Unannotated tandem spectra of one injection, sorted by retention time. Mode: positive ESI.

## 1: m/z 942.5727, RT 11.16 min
tall (50-100%):
184.074
medium (10-50%):
86.097 / 942.583
short (0-10%):
71.074 / 91.929 / 98.985 / 104.108 / 125.000 / 146.982 / 185.077 / 672.529 / 685.530 / 874.572 / 906.597

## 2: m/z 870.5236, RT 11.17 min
tall (50-100%):
86.097 / 146.982 / 184.074 / 802.539
medium (10-50%):
91.933 / 125.000 / 619.469 / 620.472 / 687.550 / 803.544
short (0-10%):
71.074 / 185.077 / 651.493 / 743.461

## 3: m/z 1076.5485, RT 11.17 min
tall (50-100%):
184.074
medium (10-50%):
86.097 / 125.000 / 1076.553
short (0-10%):
91.930 / 98.985 / 104.108 / 185.078 / 198.090

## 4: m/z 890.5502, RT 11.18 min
tall (50-100%):
184.074
medium (10-50%):
86.097 / 125.000
short (0-10%):
71.074 / 91.928 / 146.983 / 185.078 / 588.034 / 769.604 / 890.548

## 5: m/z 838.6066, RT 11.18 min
tall (50-100%):
184.074
medium (10-50%):
86.097 / 780.556
short (0-10%):
60.082 / 91.932 / 104.108 / 125.000 / 185.077 / 781.559

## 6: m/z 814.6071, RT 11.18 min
tall (50-100%):
184.074
medium (10-50%):
86.097 / 756.556
short (0-10%):
60.082 / 71.074 / 104.108 / 125.000 / 132.139 / 132.906 / 133.142 / 185.078 / 757.561

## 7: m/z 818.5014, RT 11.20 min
tall (50-100%):
184.074
medium (10-50%):
86.097 / 125.000 / 818.512
short (0-10%):
60.082 / 71.074 / 104.108 / 162.956 / 185.078 / 321.953 / 389.288 / 570.080 / 685.982 / 759.438

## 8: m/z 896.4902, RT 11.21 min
tall (50-100%):
184.074
medium (10-50%):
86.097 / 125.000 / 896.495
short (0-10%):
71.074 / 98.985 / 104.108 / 185.078

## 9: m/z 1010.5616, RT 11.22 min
tall (50-100%):
184.074
medium (10-50%):
86.097 / 125.000
short (0-10%):
71.074 / 87.101 / 91.932 / 98.985 / 104.108 / 185.077 / 198.090 / 972.578 / 973.586 / 974.587 / 1010.571

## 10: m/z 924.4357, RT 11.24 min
tall (50-100%):
184.074
medium (10-50%):
86.097 / 125.000
short (0-10%):
71.074 / 87.101 / 91.933 / 98.985 / 104.108 / 185.077

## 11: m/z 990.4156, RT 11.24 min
tall (50-100%):
184.074
medium (10-50%):
86.097 / 91.930 / 125.000
short (0-10%):
71.074 / 87.101 / 98.985 / 146.982 / 185.077 / 259.897 / 783.603

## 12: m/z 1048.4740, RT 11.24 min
tall (50-100%):
184.074
medium (10-50%):
86.097 / 125.001 / 1048.476
short (0-10%):
91.932 / 98.985 / 185.077 / 198.090 / 212.885 / 449.488 / 609.102 / 635.821 / 857.562 / 990.443

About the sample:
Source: Homo sapiens
Instrument: Q-Exactive
Preparation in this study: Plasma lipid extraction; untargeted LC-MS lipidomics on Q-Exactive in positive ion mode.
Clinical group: early-stage lung cancer
Material: plasma
Method: positive mode LC-MS, Q-Exactive
Study: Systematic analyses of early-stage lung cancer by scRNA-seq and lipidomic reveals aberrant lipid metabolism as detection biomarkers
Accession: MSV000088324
